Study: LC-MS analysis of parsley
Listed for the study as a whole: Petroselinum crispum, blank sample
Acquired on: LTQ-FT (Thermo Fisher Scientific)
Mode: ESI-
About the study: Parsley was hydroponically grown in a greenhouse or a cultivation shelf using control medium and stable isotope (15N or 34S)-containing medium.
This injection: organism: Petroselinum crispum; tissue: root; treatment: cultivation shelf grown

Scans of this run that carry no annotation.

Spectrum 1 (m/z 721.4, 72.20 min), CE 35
675.2=9999
397.4=759
478.4=557
699.2=538
661.3=509
703.8=482
677.8=443
577.4=395
660.6=392
629.1=366
461.1=352
711.9=348
463.2=347
363.4=327
688.4=298
255.4=260
391.0=260
691.5=252

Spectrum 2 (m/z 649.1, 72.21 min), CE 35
605.3=9999
604.6=2192
631.2=1389
401.5=1236
603.3=1058
441.7=901
614.2=878
528.2=801
639.9=663
336.3=571
322.3=524
630.3=484
613.2=402
391.4=400
602.3=395
426.8=381
552.1=334
272.2=302

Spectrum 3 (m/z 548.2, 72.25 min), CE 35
288.2=9999
370.2=9496
306.1=7948
254.1=4834
353.9=4231
502.1=4035
496.3=3913
530.2=3278
514.0=3061
386.1=2978
192.7=2763
430.0=2478
452.4=2459
325.3=2265
389.4=2175
179.1=2163
476.2=2129
369.2=1949

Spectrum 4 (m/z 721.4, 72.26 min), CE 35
675.2=9999
703.0=2165
465.4=2038
677.3=1659
517.4=1182
397.3=1108
703.9=950
403.3=807
660.6=784
665.8=762
440.3=714
698.1=703
287.2=646
685.4=612
329.3=579
430.4=562
259.1=545
415.5=541

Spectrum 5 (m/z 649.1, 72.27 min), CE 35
605.2=9999
603.2=2597
626.8=1660
544.5=1454
552.9=1449
354.2=833
639.3=756
612.6=753
463.2=752
419.7=726
534.4=695
513.8=677
591.5=591
407.4=577
630.7=549
569.3=499
562.8=492
576.0=471

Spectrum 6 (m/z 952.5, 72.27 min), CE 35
934.6=9999
679.4=9857
816.1=5146
645.2=4650
823.4=4428
935.7=2038
645.8=1972
933.9=1795
908.4=1604
306.3=1550
583.6=1438
661.3=1316
814.4=1247
884.0=1053
805.4=1046
609.8=858
617.6=800
854.7=673

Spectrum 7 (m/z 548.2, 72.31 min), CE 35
306.1=9999
504.3=5165
288.2=4865
254.1=4646
530.2=2932
512.2=2005
369.1=1960
370.2=1716
326.3=1703
526.2=1671
430.3=1549
502.2=1461
452.4=1380
271.5=1362
533.2=1355
330.2=1252
460.1=1246
514.3=1181

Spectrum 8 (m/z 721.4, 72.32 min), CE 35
675.5=9999
674.9=4941
397.3=1296
360.2=1283
703.5=974
677.5=835
685.5=726
657.5=676
561.0=674
429.4=589
377.2=514
395.0=501
483.5=472
645.9=429
553.9=420
653.0=411
683.2=392
433.6=361

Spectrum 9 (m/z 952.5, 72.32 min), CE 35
934.4=9999
679.4=9311
645.5=8432
306.1=2364
816.3=2361
823.5=2358
583.3=1269
917.6=1039
643.4=800
609.5=705
815.7=669
814.1=610
890.8=582
908.7=517
766.6=501
571.3=438
916.5=437
617.5=421

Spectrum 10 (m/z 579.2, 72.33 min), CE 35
193.1=9999
561.4=4802
531.3=2700
564.2=2590
535.2=1798
533.2=1586
179.0=1322
371.3=1137
175.0=1121
358.4=1070
355.3=1065
353.4=926
178.0=875
413.3=823
309.4=820
560.8=819
505.9=647
370.2=576

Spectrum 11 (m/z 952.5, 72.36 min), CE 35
679.4=9999
934.6=8022
645.6=6420
823.5=4216
306.1=2417
934.0=1601
583.4=1199
816.3=1000
627.6=922
814.3=818
609.4=795
908.3=663
643.7=539
916.6=512
661.5=453
935.6=352
610.5=263
288.1=260

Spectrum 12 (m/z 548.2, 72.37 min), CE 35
306.1=9999
254.1=6655
288.2=6108
504.4=3957
502.0=2729
530.2=2702
496.4=2368
512.4=2363
271.9=1518
340.1=1407
374.3=1210
326.2=1204
293.3=1174
365.2=1025
503.8=975
284.2=958
420.2=909
192.2=897

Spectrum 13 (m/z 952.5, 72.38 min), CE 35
935.5=9999
680.5=8471
645.5=8168
934.5=5654
679.4=5000
646.4=4924
306.2=3715
823.7=2983
833.3=2741
584.6=2467
801.4=2311
815.2=1911
662.4=1695
817.1=1675
625.5=1352
936.5=1283
824.6=1210
918.8=1071

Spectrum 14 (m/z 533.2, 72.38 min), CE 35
515.6=9999
193.0=8520
497.5=7880
514.8=7499
452.8=3989
496.3=3149
449.1=3010
498.6=2956
518.4=2842
417.5=2678
271.1=2497
315.1=2429
366.0=2385
487.5=2239
461.3=2135
489.4=1835
415.7=1739
488.7=1730

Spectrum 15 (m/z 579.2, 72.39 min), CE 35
561.3=9999
193.1=7763
564.4=2519
531.5=1531
427.4=1504
175.1=1343
355.3=1282
385.4=1185
413.2=1116
384.4=993
541.3=958
535.2=937
560.3=910
533.0=867
271.1=812
392.4=806
546.3=784
179.1=760

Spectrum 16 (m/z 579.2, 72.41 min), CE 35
193.1=9999
561.5=8232
564.2=5122
531.3=4367
560.6=3222
355.2=2450
371.2=2048
546.4=1942
535.5=1731
177.9=1662
534.7=1517
451.0=1399
179.1=1232
325.1=1192
367.2=1074
442.5=983
221.0=976
483.8=939

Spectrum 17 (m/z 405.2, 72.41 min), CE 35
361.3=9999
359.2=7821
341.4=1167
233.3=1120
387.3=582
278.2=468
343.4=419
388.8=243
235.3=230

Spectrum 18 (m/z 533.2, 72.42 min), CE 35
489.3=9999
487.4=7245
192.9=6777
486.7=6093
496.2=5483
455.4=4438
498.6=3969
310.6=3889
388.5=2683
445.5=2639
492.0=2636
465.3=2546
313.8=2220
470.4=2074
287.0=1916
433.4=1625
364.9=1588
277.4=1470

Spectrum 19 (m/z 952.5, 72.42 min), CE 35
935.4=9999
679.4=8075
680.4=7851
934.4=7187
646.5=5273
645.4=5014
824.5=3166
306.1=2893
823.5=2778
833.0=2420
801.5=1999
584.4=1665
307.3=1511
815.4=1305
610.6=1271
583.4=1106
789.3=1011
625.4=916

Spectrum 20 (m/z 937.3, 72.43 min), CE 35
799.3=9999
817.1=384
755.1=340
918.3=263
773.6=248
635.5=208
661.2=206

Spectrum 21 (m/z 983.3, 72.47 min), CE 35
914.5=9999
939.4=8066
652.5=4240
847.3=4028
886.3=3686
831.2=3650
867.9=3603
801.3=3449
840.4=3149
675.3=3081
938.5=2475
965.0=2390
895.3=2079
845.5=2025
435.2=1755
844.7=1720
818.3=1676
315.4=1645

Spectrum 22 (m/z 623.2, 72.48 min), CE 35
503.3=9999
579.5=1239
459.2=1202
217.1=784
444.3=661
427.4=642
578.8=535
604.5=511
443.2=411
429.1=339
605.4=316
426.8=269
489.2=232
570.3=204

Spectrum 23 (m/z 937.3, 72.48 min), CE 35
799.3=9999
773.3=450
417.4=297
799.9=278
471.1=248
789.1=225
877.8=221
813.4=218
815.1=200

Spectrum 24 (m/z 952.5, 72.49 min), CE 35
935.5=9999
934.5=9145
645.5=7651
679.5=6489
680.4=4260
823.5=3564
646.5=3073
801.2=2724
306.1=2470
584.7=2444
583.6=2333
824.4=2196
815.5=2179
833.4=1728
625.3=1440
789.2=1332
572.5=1273
859.8=1081

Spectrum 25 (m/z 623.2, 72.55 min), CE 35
503.2=9999
459.2=1589
604.3=1106
217.2=1011
579.3=856
427.2=828
444.3=692
429.3=519
605.5=476
570.5=382
588.5=370
443.4=202

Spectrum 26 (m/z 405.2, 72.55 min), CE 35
361.3=9999
362.3=7978
233.2=976
360.3=735
278.2=647
343.4=571
344.3=425
279.3=398
234.2=380
311.0=350
260.3=281
261.3=269
359.3=249
342.4=244
387.3=240

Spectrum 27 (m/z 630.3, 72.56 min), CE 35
272.2=9999
357.4=4282
254.2=2854
584.4=1042
611.2=657
547.1=641
531.5=477
612.1=451
299.4=363
270.3=339
579.3=301
277.5=293
393.1=287
179.1=249
594.1=228

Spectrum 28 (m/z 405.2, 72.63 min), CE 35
362.4=9999
361.5=3911
360.5=1101
234.2=680
279.4=608
344.4=583
278.1=537
233.3=388
359.7=260
343.3=257
311.1=241
262.3=210

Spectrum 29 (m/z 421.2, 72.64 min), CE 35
377.4=9999
225.1=9403
357.4=5712
339.5=4599
375.3=4462
403.1=3916
325.5=3908
181.1=2507
389.4=2317
341.3=2202
343.4=1741
275.3=1570
383.2=1457
391.5=1208
404.0=1049
359.4=994
385.0=884
376.3=883

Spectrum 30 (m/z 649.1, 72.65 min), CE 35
605.4=9999
604.8=2303
589.1=1420
586.1=1387
603.3=1354
564.5=983
630.2=970
575.3=919
471.0=725
599.9=715
621.6=644
451.5=641
614.4=588
631.8=587
529.4=519
407.3=502
497.3=456
447.6=455

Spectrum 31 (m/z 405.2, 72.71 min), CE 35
362.3=9999
361.3=6982
360.2=973
233.2=803
278.3=591
234.3=584
343.6=429
344.5=317
261.3=316
279.2=300
388.4=269
311.0=260
359.3=235

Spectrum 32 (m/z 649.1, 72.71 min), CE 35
605.2=9999
565.2=667
577.5=621
580.0=592
606.3=566
511.4=519
630.5=429
529.3=426
545.2=422
520.3=378
231.3=361
585.3=356
433.6=335
409.3=312
469.4=305
569.9=296
366.0=290
482.4=289

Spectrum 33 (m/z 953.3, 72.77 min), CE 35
597.3=9999
801.2=8627
777.6=7211
755.3=7157
905.4=7045
934.7=6835
935.5=6308
776.9=6235
756.2=6161
815.6=5629
757.4=5317
811.3=4282
759.4=4187
679.7=2885
745.3=2861
646.3=2842
645.4=2646
306.2=2457

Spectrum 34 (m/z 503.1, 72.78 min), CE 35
251.2=9999
295.1=8017
485.4=3125
457.2=2988
339.0=1975
459.3=1798
383.0=1747
419.0=1200
488.0=944
458.2=796
480.6=785
381.4=715
403.9=680
294.4=609
414.2=608
440.0=581
468.6=573
449.1=568

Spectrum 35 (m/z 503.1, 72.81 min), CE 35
251.2=9999
295.2=2370
488.4=1308
338.7=839
458.4=690
457.3=635
459.5=538
404.4=504
418.0=463
387.1=450
475.2=438
383.3=372
341.3=371
309.0=341
419.3=317
487.2=314
439.4=306
305.2=295

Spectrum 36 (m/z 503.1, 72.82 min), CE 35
252.2=9999
251.1=3894
295.1=2946
486.3=1847
468.3=1817
485.4=1732
488.1=1620
460.6=1405
489.3=1260
459.6=1106
345.8=1076
472.4=965
296.3=904
413.6=890
424.5=792
458.7=769
457.0=704
450.3=666

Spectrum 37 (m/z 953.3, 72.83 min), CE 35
935.4=9999
757.3=7612
777.3=6996
905.3=6640
597.4=5825
934.6=3508
756.1=3330
815.1=3108
811.4=2863
829.4=2448
679.7=2014
908.8=1903
771.3=1891
701.5=1846
801.1=1650
759.2=1565
499.6=1423
833.4=1293

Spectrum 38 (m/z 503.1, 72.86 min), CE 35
251.1=9999
488.2=2447
295.2=1826
489.3=863
338.9=848
387.4=797
418.1=602
485.6=582
419.3=555
467.5=467
486.3=420
383.1=410
384.5=382
341.1=359
457.7=343
404.5=320
265.3=309
350.8=245

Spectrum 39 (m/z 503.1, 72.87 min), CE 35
252.2=9999
251.1=7201
295.2=1887
488.3=1809
485.3=1730
489.4=1622
468.3=1378
294.6=862
419.3=846
470.7=773
387.2=735
457.3=710
431.2=630
397.4=581
486.8=547
161.0=521
443.7=521
459.7=491

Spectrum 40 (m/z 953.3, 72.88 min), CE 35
757.3=9999
801.4=5956
771.3=4187
935.6=3784
777.3=3359
934.9=3308
597.3=2420
701.6=2303
683.5=2257
679.9=1940
645.5=1799
549.3=1791
833.1=1446
339.3=1332
905.2=1330
829.3=1152
401.3=1116
745.4=1052

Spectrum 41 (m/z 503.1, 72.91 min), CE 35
251.2=9999
252.2=6508
489.4=3711
488.2=3076
460.3=3015
295.1=1786
382.9=1422
339.2=1333
485.4=1271
340.3=1008
457.5=925
459.4=778
375.5=674
429.8=546
207.9=509
420.0=493
261.3=489
384.2=471

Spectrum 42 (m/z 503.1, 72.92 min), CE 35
251.3=9999
252.2=8305
384.3=7138
253.2=6889
458.5=5722
489.2=5390
349.2=5273
436.5=5092
487.5=4619
460.9=4248
399.5=4211
296.2=3647
469.8=3632
490.5=3618
336.2=3318
486.2=2907
462.3=2898
486.8=2861

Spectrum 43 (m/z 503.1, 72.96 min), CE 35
252.1=9999
459.4=9408
461.3=6640
458.5=5331
185.3=4560
447.3=3803
486.9=3493
491.3=3286
251.2=2912
317.4=2700
488.7=2651
375.4=2247
468.1=2151
298.3=2142
340.2=1897
296.2=1769
427.5=1492
389.3=1365

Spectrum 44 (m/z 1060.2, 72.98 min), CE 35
809.2=9999

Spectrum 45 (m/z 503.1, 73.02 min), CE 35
251.1=9999
252.2=9618
253.2=7250
487.3=5888
461.5=3410
339.2=2529
459.3=2390
486.3=2008
490.3=1808
471.5=1245
215.0=1197
401.4=1134
368.1=1117
489.1=1000
389.1=922
478.0=903
417.2=879
395.1=852

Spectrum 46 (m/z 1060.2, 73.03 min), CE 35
809.2=9999

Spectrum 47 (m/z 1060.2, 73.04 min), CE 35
809.3=9999
810.3=5136

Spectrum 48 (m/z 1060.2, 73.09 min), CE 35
809.2=9999

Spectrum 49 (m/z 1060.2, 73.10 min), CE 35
809.3=9999
810.3=5800

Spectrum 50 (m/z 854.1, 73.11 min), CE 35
809.3=9999
603.1=7294
558.3=3579
559.3=3000
557.6=570
810.2=380

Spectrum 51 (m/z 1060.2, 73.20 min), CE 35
809.3=9999
810.2=7670

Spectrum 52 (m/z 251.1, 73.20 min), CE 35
224.2=9999
209.2=9647
225.1=7338
208.1=7236
207.1=5722
210.2=4216
211.1=2042
223.5=1734
181.2=1621
235.2=1321
176.0=1072
222.1=1067
151.2=931
119.2=913
217.0=768
197.1=549
175.2=545
195.4=544

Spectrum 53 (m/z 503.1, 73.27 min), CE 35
251.1=9999
488.2=1232
485.1=567
365.3=371
339.2=360
295.1=327
383.3=320

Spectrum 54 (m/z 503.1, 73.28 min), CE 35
251.2=9999
252.1=6010
295.2=3298
459.2=2568
365.1=2240
457.6=1789
458.3=1720
489.2=1694
383.3=1412
460.2=1229
338.7=1089
485.2=969
488.0=825
366.2=709
401.4=622
453.3=549
471.4=526
448.2=522

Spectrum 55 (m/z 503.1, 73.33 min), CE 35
251.1=9999
488.2=853
456.2=837
295.1=790
365.1=464
459.2=375
484.4=276
475.5=222

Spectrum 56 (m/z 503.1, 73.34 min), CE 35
251.0=9999
252.2=9818
295.1=1982
460.4=1885
486.0=1831
488.5=1791
383.2=1478
468.1=973
401.2=969
457.4=851
444.0=812
459.4=777
458.1=715
487.7=656
296.3=649
259.0=567
489.4=561
384.3=538

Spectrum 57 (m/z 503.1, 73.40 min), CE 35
251.2=9999
295.2=1556
488.3=1396
401.3=1117
383.1=1106
459.3=1069
402.1=795
457.1=780
458.4=676
365.0=462
415.1=396
387.5=368
357.3=359
347.1=358
338.8=348
489.3=327
243.0=319
311.4=287

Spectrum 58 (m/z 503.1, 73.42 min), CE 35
252.1=9999
251.2=9926
295.2=5912
468.3=5414
460.3=2673
487.9=1609
419.5=1584
383.1=1317
296.0=1288
458.8=1216
442.4=1203
467.3=1121
376.4=1053
414.4=1001
375.4=678
340.5=654
415.5=646
457.1=640

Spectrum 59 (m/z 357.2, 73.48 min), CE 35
339.3=9999
340.2=8022
314.4=4919
203.2=3881
254.2=3701
272.3=2805
255.3=2318
341.2=2286
271.2=2025
205.1=1936
274.2=1898
232.1=1866
189.1=1763
231.0=1468
245.2=1466
338.6=1333
246.2=1151
167.1=1121

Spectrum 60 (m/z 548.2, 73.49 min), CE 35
382.2=9999
330.1=2495
306.0=1982
504.4=1794
288.1=1283
502.4=1158
501.8=1107
254.2=1030
452.4=742
348.1=431
512.0=406
386.3=399
532.8=350
364.3=341
514.6=341
371.9=339
358.2=338
485.4=288

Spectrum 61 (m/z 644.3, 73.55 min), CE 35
272.1=9999
371.3=2103
254.1=2005
306.1=1460
304.2=479
600.4=339
392.7=244
368.5=238
625.8=236

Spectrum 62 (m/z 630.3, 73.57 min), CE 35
272.2=9999
379.0=5405
357.5=4082
254.1=2241
380.2=1686
586.3=587
178.9=474
210.2=463
452.3=433
613.0=320
584.4=298
548.0=282
585.2=282

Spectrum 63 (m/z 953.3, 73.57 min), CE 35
757.3=9999
777.2=6015
815.3=5273
935.2=4782
771.2=2141
755.5=2087
789.5=2062
905.4=1929
597.3=1771
908.6=1313
713.4=1142
934.3=1058
839.1=1006
756.3=969
583.0=881
563.2=875
409.3=829
773.4=782

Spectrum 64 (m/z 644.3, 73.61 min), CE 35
272.2=9999
371.3=2588
254.1=1894
306.2=1493
210.1=537
304.3=483
608.1=276

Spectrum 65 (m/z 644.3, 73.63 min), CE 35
272.1=9999
273.2=7861
372.4=4938
581.0=3366
371.4=2510
609.2=1864
255.2=1760
254.2=1571
304.1=1136
306.1=1052
628.4=727
307.1=651
599.1=591
453.6=365
503.0=336
443.1=332
617.7=287
601.0=277

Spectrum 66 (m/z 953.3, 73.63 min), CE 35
757.4=9999
777.4=3017
815.3=2820
597.3=2600
789.4=2048
401.0=1947
759.1=1686
679.5=1597
833.2=1538
581.5=1333
905.4=1258
799.4=1190
531.4=1130
547.4=1120
935.0=1102
935.6=1100
881.1=1003
561.1=823

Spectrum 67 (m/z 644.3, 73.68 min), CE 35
272.1=9999
254.2=2243
371.3=1832
306.1=1660
304.3=369
626.2=369
576.3=368
210.2=284

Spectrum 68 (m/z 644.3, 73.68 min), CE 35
272.1=9999
273.1=3659
372.2=3032
254.2=2367
306.2=1975
581.1=1655
255.2=649
627.2=539
307.1=538
599.1=480
601.1=411
609.0=390
304.1=348
288.1=300
557.2=253
616.7=229
210.0=206
414.8=200

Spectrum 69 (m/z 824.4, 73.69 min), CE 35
780.4=9999
746.6=911
762.4=219

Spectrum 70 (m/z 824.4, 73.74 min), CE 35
780.5=9999
746.4=701

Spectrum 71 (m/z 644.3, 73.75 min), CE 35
272.1=9999
273.1=5541
254.1=2384
306.1=1708
371.3=1527
255.0=1293
307.1=889
581.3=584
516.1=504
453.4=441
210.2=422
527.4=418
558.7=410
372.2=402
304.1=386
627.2=347
599.3=344
580.6=336

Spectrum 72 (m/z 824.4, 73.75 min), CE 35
780.5=9999
781.5=7045
746.6=453
747.6=299

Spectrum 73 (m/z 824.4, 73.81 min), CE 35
780.5=9999
746.5=815
806.3=244

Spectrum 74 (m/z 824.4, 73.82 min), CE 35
780.5=9999
781.5=5512
746.6=620
747.4=442
806.5=202
